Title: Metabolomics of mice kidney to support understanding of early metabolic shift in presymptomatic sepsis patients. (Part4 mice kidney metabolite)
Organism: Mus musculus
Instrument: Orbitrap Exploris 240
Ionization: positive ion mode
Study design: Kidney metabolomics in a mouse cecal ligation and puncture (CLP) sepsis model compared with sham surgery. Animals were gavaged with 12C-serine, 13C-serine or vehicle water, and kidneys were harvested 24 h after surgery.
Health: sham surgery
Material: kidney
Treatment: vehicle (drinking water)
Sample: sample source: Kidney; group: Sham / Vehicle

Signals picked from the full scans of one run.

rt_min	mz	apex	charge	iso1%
9.14	421.323	7.4e5	-	-
9.14	363.320	5.8e5	-	-
9.15	713.080	5.4e5	-	-
9.15	748.035	3.4e5	-	-
9.15	829.859	3.0e5	-	-
9.15	713.231	3.0e5	-	-
9.15	676.747	2.8e5	-	-
9.16	440.268	2.2e6	1	27
9.16	423.242	5.7e5	-	-
9.16	710.585	3.9e5	-	-
9.16	467.205	3.3e5	-	-
9.16	889.785	3.1e5	-	-
9.16	712.878	2.8e5	-	-
9.16	714.728	2.7e5	-	-
9.16	945.711	2.6e5	-	-
9.17	709.336	2.6e6	-	-
9.17	443.205	2.0e6	1	24
9.17	336.311	1.8e6	-	-
9.17	421.223	1.1e6	-	-
9.17	416.268	9.4e5	-	-
9.17	319.284	9.0e5	-	-
9.17	459.179	7.7e5	-	-
9.17	247.227	7.3e5	-	-
9.17	887.415	5.3e5	-	-
9.17	710.134	2.7e5	2	132
9.18	834.098	1.7e6	-	-
9.18	747.667	1.0e6	-	-
9.18	835.686	7.0e5	-	-
9.18	676.509	6.4e5	-	-
9.18	945.641	5.9e5	-	-
9.18	945.776	5.8e5	-	-
9.18	791.146	5.7e5	-	-
9.18	792.257	5.7e5	-	-
9.18	747.878	5.6e5	-	-
9.18	790.149	4.3e5	-	-
9.18	746.246	3.7e5	-	-
9.18	788.483	3.6e5	-	-
9.18	795.199	3.5e5	-	-
9.19	748.877	7.3e5	-	-
9.19	747.507	7.0e5	-	-
9.19	886.040	4.9e5	-	-
9.19	790.369	4.4e5	-	-
9.19	752.240	3.8e5	-	-
9.19	751.873	3.0e5	-	-
9.20	712.031	7.1e5	-	-
9.20	787.036	6.2e5	-	-
9.20	887.479	6.2e5	-	-
9.20	675.747	6.1e5	-	-
9.20	835.334	5.6e5	-	-
9.20	711.931	5.5e5	-	-
9.20	427.267	5.3e5	-	-
9.20	786.926	5.0e5	-	-
9.20	789.484	3.5e5	-	-
9.20	793.591	3.5e5	-	-
9.20	748.930	3.1e5	-	-
9.20	750.818	2.9e5	-	-
9.20	698.266	2.8e5	-	-
9.21	746.827	1.5e6	-	-
9.21	291.253	1.2e6	-	-
9.21	787.703	1.0e6	-	-
9.21	709.586	7.2e5	-	-
9.21	750.454	6.4e5	-	-
9.21	335.279	6.0e5	-	-
9.21	787.148	5.8e5	-	-
9.21	833.980	5.7e5	-	-
9.21	712.980	4.9e5	-	-
9.21	352.306	4.9e5	-	-
9.21	308.280	4.8e5	-	-
9.21	676.556	4.5e5	-	-
9.21	396.332	4.1e5	-	-
9.21	440.358	2.6e5	-	-
9.22	788.150	2.6e6	-	-
9.22	709.286	2.4e6	1	41
9.22	709.385	2.2e6	-	-
9.22	746.352	1.7e6	-	-
9.22	675.462	1.2e6	-	-
9.22	273.185	1.2e6	-	-
9.22	791.089	8.4e5	-	-
9.22	788.372	7.7e5	-	-
9.22	790.812	6.9e5	-	-
9.22	887.665	6.6e5	-	-
9.22	676.606	5.6e5	-	-
9.22	712.082	5.5e5	-	-
9.22	748.771	5.1e5	-	-
9.22	750.611	4.2e5	-	-
9.22	255.232	3.4e5	-	-
9.23	834.334	2.6e6	-	-
9.23	709.185	2.3e6	-	-
9.23	746.774	1.8e6	-	-
9.23	709.135	1.8e6	2	46
9.23	886.415	1.5e6	1	38
9.23	709.536	1.4e6	1	47
9.23	675.701	1.2e6	-	-
9.23	675.654	1.2e6	1	36
9.23	886.542	1.2e6	-	-
9.23	790.923	1.1e6	-	-
9.23	746.299	1.1e6	-	-
9.23	886.166	1.1e6	-	-
9.23	789.316	1.0e6	-	-
9.23	945.311	1.0e6	-	-
